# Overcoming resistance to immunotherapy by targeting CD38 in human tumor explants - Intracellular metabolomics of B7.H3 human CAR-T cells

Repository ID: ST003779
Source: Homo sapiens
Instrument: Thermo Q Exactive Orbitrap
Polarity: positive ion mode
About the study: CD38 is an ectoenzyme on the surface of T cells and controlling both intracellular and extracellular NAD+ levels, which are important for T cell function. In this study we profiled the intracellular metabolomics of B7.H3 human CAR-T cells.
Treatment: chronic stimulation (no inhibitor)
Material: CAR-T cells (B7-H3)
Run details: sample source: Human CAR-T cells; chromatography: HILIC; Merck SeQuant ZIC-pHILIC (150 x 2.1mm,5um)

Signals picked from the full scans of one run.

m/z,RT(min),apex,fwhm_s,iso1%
73.040,3.65,4.0e5,13,-
103.050,3.65,3.8e5,11,-
138.019,3.67,6.3e5,13,-
203.075,3.67,5.3e5,16,-
116.046,3.69,8.4e5,13,-
196.080,3.69,4.9e5,19,-
233.077,3.69,2.8e5,12,-
258.097,3.69,2.8e5,37,-
177.066,3.70,1.0e6,19,-
229.119,3.70,8.6e5,22,-
102.066,3.70,5.5e5,15,-
155.054,3.70,2.7e5,17,-
153.066,3.72,2.0e6,24,-
118.123,3.72,1.2e6,16,-
215.055,3.72,3.3e5,15,-
235.069,3.74,2.3e6,19,11
111.056,3.74,1.7e6,29,-
165.066,3.74,1.7e6,21,8
126.055,3.74,1.4e6,39,-
116.071,3.74,4.7e5,20,-
134.060,3.74,4.5e5,16,-
271.075,3.74,3.3e5,20,-
308.094,3.74,3.1e5,9,-
432.115,3.74,2.4e5,24,-
140.107,3.76,6.0e5,19,-
99.055,3.78,2.3e6,12,-
137.082,3.78,1.5e6,5,-
151.098,3.78,1.2e6,10,-
179.093,3.78,8.4e5,6,-
149.083,3.78,7.7e5,23,-
163.098,3.78,7.5e5,20,-
156.077,3.78,6.8e5,16,-
175.098,3.78,6.7e5,7,-
150.055,3.78,6.3e5,14,-
123.067,3.78,6.1e5,6,-
165.077,3.78,4.9e5,6,-
164.093,3.78,4.6e5,6,-
359.109,3.78,4.3e5,38,-
113.024,3.78,3.5e5,14,-
240.098,3.78,3.2e5,23,-
234.134,3.78,3.1e5,30,-
208.120,3.78,3.0e5,8,-
176.093,3.78,2.7e5,55,-
126.075,3.78,2.5e5,29,-
142.061,3.78,2.4e5,14,-
170.093,3.80,1.8e6,16,9
152.082,3.80,1.1e6,19,-
242.284,3.80,8.6e5,40,19
193.109,3.80,6.4e5,9,-
210.088,3.80,6.0e5,73,-
235.008,3.80,5.4e5,12,-
167.093,3.80,5.4e5,9,-
155.093,3.80,5.3e5,5,-
181.109,3.80,4.9e5,6,-
269.047,3.80,4.7e5,9,-
169.109,3.80,4.1e5,10,-
194.104,3.80,3.6e5,8,-
177.114,3.80,3.2e5,15,-
209.103,3.80,3.2e5,24,-
161.082,3.80,3.1e5,9,-
183.124,3.80,2.6e5,14,-
195.088,3.80,2.5e5,23,-
223.119,3.80,2.5e5,15,-
248.151,3.80,2.2e5,19,-
168.066,3.82,1.3e6,20,10
322.104,3.82,7.6e5,30,20
246.061,3.82,2.3e5,17,-
216.087,3.84,1.9e6,22,11
111.092,3.84,1.7e6,7,-
126.103,3.84,1.4e6,13,-
153.114,3.84,5.8e5,7,-
172.072,3.84,2.6e5,15,-
229.091,3.84,2.5e5,16,-
192.125,3.84,2.3e5,14,-
237.048,3.86,9.0e5,13,-
240.087,3.86,2.2e5,42,-
119.082,3.88,1.6e6,6,-
128.118,3.88,7.6e5,8,-
142.098,3.88,3.3e5,33,-
318.099,3.90,7.0e5,14,-
75.055,3.90,5.6e5,13,-
203.220,3.90,2.7e5,234,-
127.050,3.92,1.5e6,14,-
343.064,3.92,1.2e6,19,18
87.092,3.92,7.1e5,7,-
272.124,3.92,5.1e5,24,-
271.093,3.92,4.3e5,17,-
187.080,3.92,3.1e5,17,-
337.102,3.92,2.4e5,30,-
310.113,3.94,1.9e6,16,14
155.045,3.94,1.4e6,31,-
196.064,3.94,1.1e6,23,-
197.056,3.94,9.4e5,15,-
197.065,3.94,7.9e5,13,-
332.096,3.94,2.7e5,15,-
115.050,3.94,2.4e5,19,-
196.061,3.96,2.0e6,21,-
174.076,3.96,1.0e6,22,-
200.092,3.96,9.7e5,16,-
280.062,3.96,7.2e5,30,-
343.114,3.98,1.9e6,26,19
175.083,3.98,8.7e5,13,-
272.077,3.98,6.0e5,19,-
72.044,3.98,5.8e5,9,-
375.144,3.98,4.6e5,14,-
394.146,3.98,4.5e5,13,-
365.096,3.98,3.2e5,21,-
336.110,4.00,8.5e5,45,-
103.050,4.00,3.0e5,13,-
338.108,4.00,2.7e5,29,-
72.044,4.03,8.1e5,6,-
253.081,4.03,2.5e5,17,-
179.082,4.03,2.3e5,34,-
217.082,4.05,1.8e6,20,-
243.061,4.05,1.1e6,23,-
190.071,4.05,3.2e5,23,-
276.196,4.05,2.9e5,21,-
90.092,4.05,2.4e5,42,-
212.056,4.07,5.6e5,19,-
241.082,4.07,5.1e5,49,-
180.057,4.07,4.7e5,16,-
231.070,4.07,3.2e5,14,-
418.163,4.07,2.7e5,29,-
198.186,4.07,2.5e5,37,-
130.123,4.07,2.5e5,36,-
265.043,4.07,2.2e5,25,-
74.060,4.09,2.1e6,10,6
180.076,4.09,1.9e6,27,-
126.055,4.09,1.3e6,35,-
154.050,4.09,6.9e5,19,-
114.055,4.09,5.1e5,23,-
470.130,4.09,2.5e5,13,-
103.087,4.11,1.8e6,8,-
391.175,4.11,5.5e5,16,-
260.077,4.11,4.6e5,28,-
229.082,4.13,2.2e6,26,-
254.064,4.13,6.4e5,12,-
471.127,4.13,5.1e5,16,-
445.145,4.13,3.0e5,23,-
212.165,4.13,2.3e5,47,-
365.207,4.13,2.2e5,7,-
205.087,4.15,7.1e5,31,-
295.033,4.15,3.1e5,20,-
171.041,4.15,2.2e5,22,-
202.069,4.17,1.4e6,24,-
72.044,4.17,9.3e5,6,-
301.041,4.17,7.6e5,32,-
180.107,4.17,6.0e5,21,-
151.087,4.17,5.2e5,48,-
88.039,4.17,4.9e5,16,-
319.114,4.17,4.5e5,19,-
258.074,4.17,3.8e5,29,-
274.090,4.17,2.9e5,17,-
367.152,4.19,2.1e6,24,25
444.143,4.19,1.5e6,27,-
119.082,4.19,1.1e6,5,-
180.153,4.19,1.0e6,8,-
180.073,4.19,1.0e6,31,-
180.100,4.19,9.1e5,32,-
126.103,4.19,8.6e5,10,-
259.082,4.19,8.5e5,30,-
140.107,4.19,8.2e5,19,-
128.118,4.19,5.6e5,10,-
362.038,4.19,5.6e5,25,-
153.114,4.19,5.4e5,8,-
207.087,4.19,2.7e5,39,-
285.045,4.19,2.5e5,15,-
290.269,4.19,2.3e5,98,-
181.084,4.21,2.1e6,37,-
283.064,4.21,1.5e6,31,-
180.022,4.21,1.2e6,22,-
366.156,4.21,6.7e5,19,-
180.071,4.21,6.2e5,31,-
443.146,4.21,3.8e5,23,-
248.151,4.21,2.2e5,16,-
147.088,4.23,6.4e5,10,-
229.056,4.23,2.8e5,36,-
249.024,4.23,2.7e5,13,-
467.108,4.23,2.5e5,13,-
72.044,4.25,9.2e5,16,-
550.088,4.25,3.9e5,13,-
169.070,4.25,3.3e5,16,-
327.119,4.25,3.0e5,31,-
367.140,4.27,2.2e6,14,-
386.147,4.27,2.1e6,10,13
158.101,4.27,1.2e6,23,-
471.113,4.27,1.0e6,15,-
445.127,4.27,8.6e5,14,-
307.026,4.27,7.6e5,14,-
301.075,4.27,6.5e5,14,-
660.160,4.27,5.8e5,8,29
391.102,4.27,4.8e5,7,-
652.173,4.27,3.2e5,7,-
390.118,4.27,3.1e5,15,-
145.072,4.27,2.6e5,16,-
394.133,4.27,2.3e5,13,-
472.110,4.28,2.3e6,14,23
180.098,4.28,1.6e6,36,-
490.121,4.28,1.2e6,12,20
180.150,4.28,1.2e6,8,-
